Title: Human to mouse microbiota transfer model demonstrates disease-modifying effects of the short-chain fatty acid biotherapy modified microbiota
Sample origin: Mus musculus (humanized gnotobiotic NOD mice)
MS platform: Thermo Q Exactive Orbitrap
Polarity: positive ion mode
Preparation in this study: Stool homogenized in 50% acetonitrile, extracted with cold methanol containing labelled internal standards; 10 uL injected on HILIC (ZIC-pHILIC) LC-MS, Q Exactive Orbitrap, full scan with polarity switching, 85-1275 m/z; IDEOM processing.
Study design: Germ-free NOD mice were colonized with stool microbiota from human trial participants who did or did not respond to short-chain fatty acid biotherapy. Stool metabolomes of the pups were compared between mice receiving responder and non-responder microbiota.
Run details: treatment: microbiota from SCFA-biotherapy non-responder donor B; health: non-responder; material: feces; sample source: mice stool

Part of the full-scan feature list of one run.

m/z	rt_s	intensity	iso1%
140.0822	63	1.7e6	-
112.0872	63	1.4e6	-
98.0714	63	1.3e6	-
141.1138	164	1.2e6	8
121.0651	173	1.3e6	8
884.5452	184	2.7e6	55
594.5115	185	2.9e6	-
641.5123	186	1.6e6	-
592.4962	187	3.8e6	41
568.4952	187	2.5e6	-
672.5538	187	1.7e6	-
576.5043	187	1.3e6	-
554.4792	187	1.3e6	41
655.5272	187	1.3e6	-
595.5013	188	1.4e6	-
575.4672	189	1.9e6	-
610.5066	190	1.9e6	52
596.5324	190	1.1e6	-
536.1671	191	3.3e6	53
658.5411	191	2.0e6	-
740.5172	191	1.3e6	-
591.4390	191	1.3e6	-
663.4540	192	4.5e6	39
569.4777	192	3.5e6	37
609.4698	192	2.9e6	-
635.5460	192	2.5e6	-
610.1851	192	1.6e6	-
650.5365	192	1.6e6	53
577.4821	192	1.5e6	-
704.5259	192	1.2e6	42
586.5070	192	1.1e6	39
611.1863	192	1.1e6	-
636.5571	193	3.8e6	-
739.5015	193	1.2e6	-
638.5699	193	1.1e6	-
491.4299	195	4.9e6	18
346.2759	195	3.2e6	-
878.5692	195	1.4e6	-
632.5287	195	1.4e6	-
473.4003	196	1.8e6	-
730.5402	196	1.4e6	-
433.2863	196	1.1e6	-
806.5698	197	4.7e6	50
436.3219	197	1.5e6	29
760.5843	198	4.6e6	46
792.5926	198	3.5e6	59
786.6006	198	2.9e6	55
612.5208	198	2.7e6	-
780.5516	198	2.5e6	46
415.3582	198	2.4e6	34
808.5832	198	2.2e6	56
637.5618	198	1.7e6	-
678.5079	198	1.6e6	-
790.5734	198	1.4e6	-
467.3934	198	1.4e6	-
626.4994	198	1.3e6	-
764.5580	198	1.1e6	45
396.3483	198	1.0e6	-
796.5957	198	1.0e6	75
854.5674	198	9.7e5	58
782.5695	198	4.6e6	49
463.3791	198	4.3e6	-
784.5854	198	3.4e6	60
497.3243	198	1.9e6	-
461.3635	198	1.7e6	-
464.4111	198	1.6e6	-
480.4062	198	1.5e6	-
810.6007	198	1.5e6	46
450.3951	198	1.4e6	37
412.3662	198	1.4e6	-
496.3126	198	1.3e6	-
425.3785	198	1.3e6	-
628.5156	198	1.1e6	-
413.3784	199	5.4e6	-
427.3579	199	4.5e6	-
664.4982	199	2.6e6	41
165.0911	199	2.1e6	-
447.3479	199	1.8e6	-
409.3300	199	1.6e6	-
431.3529	200	2.8e6	36
459.3476	200	1.9e6	-
419.3529	200	1.6e6	-
391.3221	200	1.1e6	-
688.4909	200	1.1e6	-
411.3628	201	4.3e6	-
385.3474	201	3.1e6	-
422.3274	201	2.5e6	-
464.3796	201	1.8e6	-
423.3277	201	1.7e6	-
417.3371	201	1.6e6	-
702.5052	201	1.4e6	-
338.3423	202	2.9e6	-
339.2898	202	1.6e6	-
383.3320	202	1.5e6	-
511.3032	202	1.2e6	-
435.3479	202	1.1e6	-
397.3477	202	1.1e6	-
399.3632	203	2.1e6	29
650.4763	203	1.4e6	37
363.2728	203	1.1e6	-
479.3733	204	1.6e6	-
766.5747	204	1.4e6	-
710.5750	204	1.2e6	-
593.4941	204	1.2e6	-
364.2854	204	1.1e6	-
404.2871	204	1.0e6	-
838.6709	204	1.0e6	-
495.3089	205	3.7e6	-
733.5760	205	2.1e6	-
447.3832	205	1.8e6	-
462.3626	205	1.3e6	-
349.2744	205	1.3e6	-
362.2698	206	4.1e6	-
466.3900	206	4.0e6	-
401.3428	206	1.7e6	-
485.2886	206	1.7e6	-
452.3733	206	1.5e6	-
428.3614	206	1.4e6	-
493.2932	206	1.2e6	-
311.2380	206	9.8e5	-
414.3817	207	1.8e6	-
732.5576	207	1.6e6	-
151.0761	207	1.5e6	-
716.5224	207	1.3e6	-
394.1690	207	1.2e6	-
253.2530	207	1.2e6	-
418.2972	207	1.1e6	-
449.3635	207	1.1e6	-
218.1627	207	1.0e6	-
573.4026	208	1.8e6	-
836.6585	208	1.3e6	-
460.3467	208	1.3e6	-
425.3065	208	1.1e6	-
636.4587	208	1.0e6	-
245.2269	208	3.2e6	25
219.1748	208	2.1e6	-
338.2778	208	2.1e6	-
163.1486	208	1.4e6	-
413.3429	208	1.1e6	-
357.3014	209	4.8e6	-
377.2672	209	4.7e6	-
265.2534	209	3.5e6	-
467.2774	209	1.1e6	-
119.0859	209	1.0e6	-
247.2426	209	1.0e6	-
538.2899	209	9.9e5	-
642.5003	209	9.8e5	-
403.2851	210	3.1e6	-
376.2596	210	1.7e6	-
319.2267	210	1.5e6	-
301.2166	211	1.6e6	-
425.3422	211	1.4e6	-
181.1592	211	1.3e6	-
335.2587	211	1.3e6	-
459.3124	211	1.1e6	-
301.2758	212	3.3e6	25
469.2937	212	2.6e6	34
379.2845	212	1.7e6	-
298.2733	212	1.4e6	-
358.3018	212	1.3e6	-
746.9657	212	1.2e6	-
429.3391	212	1.2e6	-
586.3409	212	1.1e6	-
394.2606	212	9.9e5	-
311.2221	213	5.2e6	21
324.2901	213	4.5e6	27
597.3292	213	4.3e6	39
394.2938	213	4.0e6	-
282.2796	213	3.0e6	-
199.1699	213	2.6e6	-
443.3526	213	2.5e6	-
488.2756	213	2.1e6	28
455.2794	213	2.0e6	30
329.2497	213	2.0e6	-
288.2539	213	1.9e6	-
343.2276	213	1.8e6	-
326.3058	213	1.5e6	-
431.3143	213	1.2e6	-
223.1699	213	1.1e6	-
135.1172	213	1.0e6	-
398.2004	214	3.7e6	40
695.3077	214	2.8e6	-
545.3352	214	2.4e6	40
378.2667	214	2.2e6	-
321.2426	214	1.7e6	-
259.2061	214	1.7e6	-
253.2168	214	1.6e6	-
441.3031	214	1.5e6	-
237.1856	214	1.3e6	-
380.2810	214	1.3e6	-
259.1910	214	1.2e6	-
480.3739	214	1.1e6	-
361.2381	214	1.0e6	-
215.1435	215	3.2e6	-
271.2274	215	2.7e6	-
305.2497	215	1.8e6	-
423.3623	215	1.6e6	-
255.2324	215	1.5e6	-
518.6645	215	1.1e6	-
231.1385	215	1.1e6	-
